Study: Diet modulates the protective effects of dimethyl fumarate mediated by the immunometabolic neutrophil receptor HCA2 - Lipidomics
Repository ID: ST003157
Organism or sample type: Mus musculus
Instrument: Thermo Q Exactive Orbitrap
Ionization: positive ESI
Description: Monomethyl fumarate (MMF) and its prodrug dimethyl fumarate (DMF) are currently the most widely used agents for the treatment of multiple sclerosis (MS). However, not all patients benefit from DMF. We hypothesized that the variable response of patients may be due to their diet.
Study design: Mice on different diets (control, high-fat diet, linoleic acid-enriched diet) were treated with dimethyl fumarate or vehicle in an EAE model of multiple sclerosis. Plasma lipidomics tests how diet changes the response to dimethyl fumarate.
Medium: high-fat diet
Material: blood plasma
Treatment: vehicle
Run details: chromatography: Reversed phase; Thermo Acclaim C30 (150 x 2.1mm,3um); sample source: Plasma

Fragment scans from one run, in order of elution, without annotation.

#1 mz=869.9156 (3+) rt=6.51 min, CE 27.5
184.074 | 4%
309.279 | 100%
310.283 | 17%
877.388 | 5%
956.607 | 5%
1209.956 | 5%

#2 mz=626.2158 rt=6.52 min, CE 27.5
73.103 | 38%
91.954 | 100%
219.044 | 48%
448.313 | 46%
578.774 | 49%

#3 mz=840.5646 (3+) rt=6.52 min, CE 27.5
184.073 | 17%
192.167 | 8%
194.095 | 8%
309.280 | 100%
310.284 | 18%
324.045 | 10%
1600.212 | 14%

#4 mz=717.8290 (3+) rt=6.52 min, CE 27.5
175.221 | 13%
177.112 | 14%
184.075 | 30%
273.935 | 16%
307.265 | 33%
309.279 | 100%
310.280 | 23%
354.372 | 17%
427.425 | 20%
876.544 | 23%
1031.918 | 20%

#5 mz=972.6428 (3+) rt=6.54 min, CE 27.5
260.314 | 2%
264.943 | 2%
283.176 | 3%
296.097 | 2%
309.280 | 100%
310.282 | 17%
311.291 | 2%
327.205 | 3%
509.301 | 4%
762.541 | 3%

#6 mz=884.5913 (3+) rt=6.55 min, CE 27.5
218.676 | 2%
283.175 | 3%
309.279 | 100%
310.283 | 16%
591.463 | 3%
737.360 | 4%
746.401 | 3%
2172.144 | 4%

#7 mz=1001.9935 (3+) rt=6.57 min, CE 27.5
246.559 | 6%
280.319 | 5%
303.577 | 6%
309.280 | 100%
310.283 | 11%
350.172 | 6%
434.529 | 6%
483.390 | 6%
608.191 | 8%
849.250 | 7%
2976.492 | 9%

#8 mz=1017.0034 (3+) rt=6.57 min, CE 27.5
237.655 | 12%
309.279 | 100%
514.516 | 13%
719.385 | 16%
944.368 | 16%
979.926 | 18%
1851.987 | 22%
1891.109 | 16%

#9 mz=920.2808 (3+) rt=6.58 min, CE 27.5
283.265 | 72%
309.280 | 100%
312.609 | 17%
397.344 | 18%
825.266 | 23%
1217.352 | 26%
1537.042 | 25%

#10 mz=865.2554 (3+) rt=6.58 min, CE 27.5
239.353 | 6%
245.108 | 5%
252.275 | 6%
293.916 | 7%
309.280 | 100%
310.283 | 26%
386.908 | 8%
439.640 | 9%
525.938 | 8%
565.769 | 8%
682.576 | 11%
1003.909 | 9%
1115.149 | 9%
1251.436 | 10%
1367.077 | 13%
1503.854 | 9%

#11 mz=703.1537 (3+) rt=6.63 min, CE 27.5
154.781 | 12%
184.073 | 84%
226.871 | 13%
268.825 | 15%
300.128 | 14%
307.265 | 37%
309.280 | 100%
310.284 | 19%
325.600 | 16%
330.468 | 13%
343.492 | 13%
526.488 | 20%
666.328 | 23%
695.666 | 21%
1067.049 | 24%
1286.415 | 21%
1642.064 | 21%

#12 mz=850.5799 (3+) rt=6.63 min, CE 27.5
184.073 | 32%
191.589 | 5%
224.138 | 5%
243.702 | 4%
309.280 | 100%
310.284 | 20%
667.470 | 48%
791.466 | 13%
2502.521 | 9%

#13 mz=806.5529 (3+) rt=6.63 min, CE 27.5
183.171 | 3%
184.074 | 100%
287.667 | 4%
287.876 | 5%
294.820 | 4%
297.706 | 5%
309.280 | 30%
325.201 | 5%
415.872 | 4%
1973.077 | 7%

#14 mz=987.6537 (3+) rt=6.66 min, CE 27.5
250.827 | 7%
295.720 | 7%
309.280 | 100%
310.284 | 13%
330.771 | 7%
331.711 | 7%
435.244 | 8%
609.209 | 7%
842.077 | 9%
2293.415 | 12%
2645.924 | 16%

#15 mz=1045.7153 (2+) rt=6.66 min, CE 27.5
155.662 | 10%
166.662 | 10%
170.881 | 8%
199.640 | 11%
228.943 | 10%
306.986 | 13%
307.264 | 40%
309.279 | 100%
310.282 | 19%
563.407 | 18%
639.964 | 15%
1285.598 | 18%
1449.094 | 16%
1652.389 | 18%
1991.875 | 20%

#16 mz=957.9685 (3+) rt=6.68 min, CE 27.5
214.336 | 3%
247.167 | 4%
287.149 | 4%
309.279 | 100%
310.284 | 16%
999.667 | 4%
1685.266 | 5%
2654.852 | 5%

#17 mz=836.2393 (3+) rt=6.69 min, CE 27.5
177.112 | 4%
184.074 | 4%
185.449 | 3%
190.312 | 3%
275.021 | 3%
309.280 | 100%
310.284 | 21%
768.029 | 5%
838.002 | 5%
964.164 | 5%
1047.174 | 5%
2406.929 | 6%
2450.290 | 6%

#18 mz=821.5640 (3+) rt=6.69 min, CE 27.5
177.112 | 4%
184.074 | 12%
288.750 | 4%
309.279 | 100%
309.315 | 7%
310.283 | 13%
332.254 | 4%
354.329 | 6%
509.959 | 8%
523.779 | 7%
638.487 | 28%
762.472 | 22%
809.554 | 6%
821.559 | 10%
994.395 | 6%

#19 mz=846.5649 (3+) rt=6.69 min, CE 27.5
184.074 | 55%
198.838 | 14%
205.861 | 11%
248.398 | 12%
283.263 | 22%
309.281 | 38%
448.311 | 16%
561.945 | 16%
663.495 | 100%
771.526 | 17%
787.490 | 76%
815.480 | 20%
919.327 | 17%
1435.120 | 20%

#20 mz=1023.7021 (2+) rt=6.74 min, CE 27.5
205.776 | 11%
232.406 | 11%
264.410 | 11%
307.264 | 23%
309.279 | 100%
312.792 | 15%
327.581 | 13%
497.831 | 14%
622.737 | 16%
670.630 | 18%
819.541 | 18%
1500.284 | 18%

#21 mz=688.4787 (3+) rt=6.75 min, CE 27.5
184.073 | 100%
309.280 | 100%
343.612 | 29%
620.428 | 58%
1223.159 | 38%
1310.769 | 47%
1375.332 | 37%

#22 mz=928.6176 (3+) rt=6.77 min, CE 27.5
206.042 | 4%
264.019 | 3%
266.160 | 4%
309.280 | 100%
310.283 | 17%
493.929 | 6%
534.163 | 5%
741.358 | 6%
760.295 | 6%
766.188 | 5%
901.765 | 6%
1629.147 | 6%
1881.617 | 6%
2078.586 | 7%
2655.257 | 7%

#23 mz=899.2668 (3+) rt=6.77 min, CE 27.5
309.280 | 100%
310.282 | 20%
812.426 | 8%
2185.050 | 6%

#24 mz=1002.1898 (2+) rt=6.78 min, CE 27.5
171.547 | 7%
177.113 | 11%
182.624 | 6%
192.695 | 7%
226.391 | 10%
307.265 | 29%
309.280 | 100%
310.282 | 14%
457.581 | 10%

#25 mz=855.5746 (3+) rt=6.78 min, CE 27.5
177.112 | 9%
177.508 | 4%
184.073 | 9%
207.999 | 11%
226.334 | 4%
283.020 | 8%
309.280 | 100%
310.284 | 17%
670.492 | 8%
671.276 | 5%
789.057 | 6%
1003.722 | 7%
1977.701 | 8%

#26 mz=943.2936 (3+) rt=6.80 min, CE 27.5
263.464 | 6%
309.280 | 100%
310.284 | 22%
604.767 | 8%
828.864 | 9%
1462.806 | 10%
2575.927 | 11%

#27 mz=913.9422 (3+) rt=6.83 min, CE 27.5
217.118 | 3%
239.150 | 4%
257.780 | 3%
266.257 | 3%
267.269 | 4%
307.264 | 5%
309.280 | 100%
310.284 | 13%
378.197 | 4%
546.274 | 4%
562.189 | 4%
572.566 | 4%
663.493 | 4%
787.502 | 5%
941.815 | 4%
1269.335 | 5%
1276.278 | 4%
1389.329 | 4%
2627.559 | 5%

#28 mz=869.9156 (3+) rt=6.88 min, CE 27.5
180.020 | 4%
184.073 | 8%
203.968 | 4%
302.704 | 5%
307.264 | 7%
309.280 | 100%
310.284 | 18%
422.312 | 6%
439.180 | 6%
1398.253 | 7%
1436.141 | 9%

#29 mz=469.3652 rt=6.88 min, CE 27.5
91.951 | 15%
208.846 | 7%
274.082 | 8%
324.088 | 7%
358.387 | 7%
469.368 | 100%

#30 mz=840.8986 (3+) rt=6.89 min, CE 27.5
177.113 | 14%
184.074 | 22%
301.366 | 10%
309.280 | 100%
310.283 | 18%
317.956 | 9%
468.887 | 12%
498.522 | 11%
514.463 | 12%
657.573 | 17%
683.896 | 14%
709.367 | 12%
781.559 | 14%
967.518 | 12%
1041.836 | 13%

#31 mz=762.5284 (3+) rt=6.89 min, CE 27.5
159.481 | 6%
184.073 | 23%
309.279 | 100%
337.868 | 8%
414.509 | 10%
481.234 | 11%
663.316 | 10%
934.816 | 14%
1252.219 | 10%
1534.139 | 12%

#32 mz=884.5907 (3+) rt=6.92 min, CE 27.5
227.947 | 5%
309.279 | 100%
310.284 | 20%
623.892 | 7%
1215.695 | 8%
1758.642 | 8%

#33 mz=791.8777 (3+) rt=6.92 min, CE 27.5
177.113 | 4%
309.280 | 100%
310.283 | 16%
733.437 | 2%
938.186 | 2%
2296.746 | 3%

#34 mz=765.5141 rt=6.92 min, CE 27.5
64.975 | 4%
86.097 | 33%
91.951 | 15%
146.982 | 20%
184.075 | 10%
325.403 | 4%
332.777 | 5%
514.462 | 100%
638.453 | 69%
647.821 | 5%
697.525 | 15%

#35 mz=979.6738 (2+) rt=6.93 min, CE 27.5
142.534 | 7%
148.782 | 9%
149.234 | 9%
153.704 | 9%
167.088 | 7%
227.736 | 9%
230.065 | 9%
257.438 | 10%
283.481 | 9%
284.615 | 11%
302.146 | 11%
307.265 | 34%
309.280 | 100%
346.936 | 12%
411.825 | 13%
750.925 | 16%

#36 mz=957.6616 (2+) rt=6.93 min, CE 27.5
133.086 | 33%
143.151 | 14%
271.292 | 19%
307.265 | 35%
309.280 | 100%
459.998 | 21%
492.311 | 21%
526.406 | 22%
533.864 | 23%
799.090 | 24%
818.473 | 21%
1085.358 | 26%
1663.815 | 25%
1784.379 | 25%

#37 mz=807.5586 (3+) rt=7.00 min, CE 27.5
177.112 | 4%
184.074 | 100%
185.077 | 23%
186.078 | 10%
200.083 | 3%
208.129 | 2%
216.430 | 2%
229.183 | 2%
309.280 | 38%
310.283 | 13%
311.290 | 4%
327.483 | 3%
346.590 | 3%
552.953 | 3%
1071.170 | 4%
1296.203 | 4%

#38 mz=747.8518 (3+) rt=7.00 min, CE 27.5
177.113 | 4%
184.074 | 33%
195.413 | 3%
283.264 | 6%
309.280 | 100%
310.282 | 20%
582.301 | 5%
768.022 | 4%

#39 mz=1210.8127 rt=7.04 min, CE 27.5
91.949 | 5%
203.107 | 9%
217.161 | 2%
219.176 | 3%
259.170 | 100%
415.178 | 3%
471.242 | 2%
527.302 | 3%
563.227 | 2%

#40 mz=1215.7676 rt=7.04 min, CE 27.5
91.953 | 8%
107.938 | 1%
133.047 | 2%
135.087 | 6%
235.299 | 2%
325.086 | 1%
393.090 | 1%
569.040 | 2%
674.388 | 2%
703.417 | 3%
755.740 | 2%
777.393 | 2%
895.020 | 2%
937.572 | 4%
994.610 | 2%
1215.773 | 100%

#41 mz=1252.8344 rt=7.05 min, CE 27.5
91.954 | 100%
190.926 | 33%
211.902 | 28%
531.730 | 34%
615.182 | 37%
1052.664 | 32%

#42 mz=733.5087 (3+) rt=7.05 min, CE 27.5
151.243 | 5%
169.840 | 3%
184.074 | 6%
197.832 | 4%
282.620 | 5%
283.266 | 10%
309.279 | 100%
310.283 | 13%
430.430 | 7%
544.848 | 6%
985.202 | 6%
1557.853 | 8%
1634.866 | 9%
2023.768 | 7%
2077.604 | 8%
2103.170 | 8%

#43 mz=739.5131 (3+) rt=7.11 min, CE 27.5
162.956 | 48%
184.074 | 10%
232.188 | 6%
233.562 | 6%
255.610 | 6%
259.163 | 6%
278.636 | 7%
283.264 | 42%
309.279 | 36%
330.792 | 6%
509.538 | 7%
556.455 | 22%
680.442 | 100%
739.522 | 44%
1274.620 | 10%
1304.766 | 9%
1382.800 | 10%

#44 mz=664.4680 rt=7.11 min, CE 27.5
63.945 | 11%
91.950 | 42%
146.982 | 34%
345.890 | 10%
500.485 | 11%
540.476 | 100%
652.193 | 12%
664.464 | 18%

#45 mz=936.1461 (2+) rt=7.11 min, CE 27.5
133.086 | 28%
133.094 | 6%
143.309 | 6%
145.557 | 7%
167.960 | 7%
228.337 | 7%
283.430 | 8%
289.847 | 8%
296.276 | 8%
301.618 | 9%
307.264 | 28%
309.280 | 100%
310.282 | 17%
536.567 | 10%
590.058 | 10%
629.549 | 11%
674.090 | 11%
679.789 | 10%
1246.294 | 11%
1262.173 | 12%
1308.178 | 12%
1738.585 | 12%

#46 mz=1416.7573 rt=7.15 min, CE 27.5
134.005 | 15%
135.844 | 12%
201.976 | 14%
310.892 | 17%
421.226 | 17%
472.166 | 16%
602.358 | 18%
648.043 | 14%
656.813 | 14%
787.218 | 15%
939.065 | 16%
1023.418 | 14%
1062.284 | 17%
1087.676 | 30%
1088.694 | 100%
1124.859 | 15%
1196.645 | 17%

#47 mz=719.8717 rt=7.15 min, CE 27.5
89.060 | 10%
91.952 | 23%
111.895 | 5%
184.074 | 100%
199.864 | 6%
309.281 | 8%
310.283 | 9%
352.063 | 16%
601.641 | 6%

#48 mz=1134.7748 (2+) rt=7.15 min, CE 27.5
157.119 | 11%
173.580 | 13%
249.252 | 16%
276.584 | 15%
285.684 | 13%
309.279 | 100%
310.282 | 17%
355.536 | 16%
472.041 | 16%
1787.353 | 23%
1965.880 | 22%

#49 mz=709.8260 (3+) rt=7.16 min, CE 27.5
172.758 | 21%
184.074 | 68%
192.660 | 24%
197.270 | 28%
197.436 | 27%
200.711 | 24%
283.263 | 76%
298.453 | 28%
309.280 | 100%
543.364 | 40%
606.087 | 42%
1001.689 | 46%
1752.608 | 45%
2007.889 | 44%

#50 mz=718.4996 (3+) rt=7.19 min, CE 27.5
177.113 | 5%
184.074 | 8%
283.264 | 8%
309.279 | 100%
310.284 | 17%
539.277 | 5%
694.343 | 5%
763.941 | 5%

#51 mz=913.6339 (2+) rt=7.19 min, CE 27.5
133.086 | 33%
133.095 | 9%
161.413 | 10%
177.112 | 8%
223.893 | 9%
263.572 | 9%
274.616 | 9%
307.267 | 27%
309.279 | 100%
310.283 | 15%
319.921 | 9%
849.400 | 13%
